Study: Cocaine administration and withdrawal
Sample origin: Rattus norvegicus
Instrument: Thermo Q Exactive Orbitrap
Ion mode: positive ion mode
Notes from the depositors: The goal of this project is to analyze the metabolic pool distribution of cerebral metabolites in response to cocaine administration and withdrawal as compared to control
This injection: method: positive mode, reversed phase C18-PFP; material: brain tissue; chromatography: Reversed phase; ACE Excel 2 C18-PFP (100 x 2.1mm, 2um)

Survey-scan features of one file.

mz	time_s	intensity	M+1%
768.2	171	4.1e4	-
881.2	171	3.6e4	-
812.8	171	3.5e4	-
190.2	171	8.7e4	23
868.1	171	8.3e4	-
709.6	171	5.2e4	-
667.1	171	4.5e4	-
654.1	171	4.2e4	-
761.8	171	3.8e4	-
339.3	172	9.5e4	-
868.7	172	6.3e4	-
271.2	172	5.0e4	-
852.6	172	4.9e4	-
769.2	172	4.2e4	78
615.1	172	4.1e4	-
333.3	172	3.4e4	-
532.5	172	1.1e5	-
508.4	172	9.3e4	-
194.2	172	7.1e4	-
717.6	172	7.1e4	-
476.1	172	6.6e4	-
887.0	172	3.7e4	-
595.1	173	1.4e5	-
399.3	173	1.0e5	22
751.7	173	8.9e4	-
890.4	173	7.2e4	-
622.2	173	6.3e4	-
774.8	173	5.3e4	-
488.2	173	4.7e4	48
521.5	173	4.4e4	-
436.7	173	4.2e4	-
630.4	173	4.1e4	-
835.1	173	4.1e4	-
484.8	173	3.9e4	-
477.1	173	3.5e4	-
860.8	173	1.3e5	-
829.7	173	7.0e4	-
860.0	173	6.4e4	-
650.7	173	5.6e4	-
891.0	173	5.3e4	-
359.1	173	4.9e4	-
497.9	173	4.9e4	-
797.2	173	3.8e4	-
281.4	173	3.4e4	-
822.5	173	1.3e5	-
445.2	173	1.2e5	36
594.9	173	9.2e4	-
591.8	173	9.2e4	-
728.7	173	7.9e4	-
658.1	173	7.4e4	-
607.3	173	7.2e4	37
735.4	173	4.7e4	-
437.7	173	4.5e4	-
835.9	173	4.3e4	-
759.1	173	3.4e4	-
730.5	173	3.3e4	-
570.8	174	1.0e5	26
236.1	174	9.8e4	-
623.5	174	6.9e4	-
760.4	174	6.4e4	75
314.2	174	5.2e4	-
705.2	174	5.1e4	-
646.0	174	5.0e4	-
601.7	174	5.0e4	-
548.7	174	4.1e4	-
737.9	174	4.0e4	-
89.3	174	3.8e4	-
664.1	174	3.7e4	-
518.9	174	9.5e4	-
605.8	174	7.6e4	-
685.3	174	6.6e4	-
659.1	174	6.4e4	-
888.0	174	6.1e4	73
677.9	174	6.1e4	-
509.2	174	5.9e4	-
456.7	174	5.8e4	-
646.4	174	4.4e4	-
692.3	174	4.3e4	-
721.1	174	4.0e4	-
863.2	174	3.9e4	-
405.4	174	3.8e4	-
874.1	174	3.5e4	-
608.8	174	3.4e4	-
743.5	174	3.3e4	-
519.6	174	3.2e4	-
583.7	174	3.2e4	-
670.0	175	9.7e4	-
669.3	175	7.5e4	-
780.7	175	4.8e4	-
853.6	175	4.3e4	-
867.7	175	3.8e4	-
397.3	175	3.5e4	-
647.1	175	3.4e4	-
823.8	175	9.8e4	-
661.7	175	8.8e4	-
661.4	175	7.8e4	-
935.8	175	7.3e4	36
683.6	175	6.5e4	-
657.7	175	6.5e4	-
735.2	175	6.5e4	-
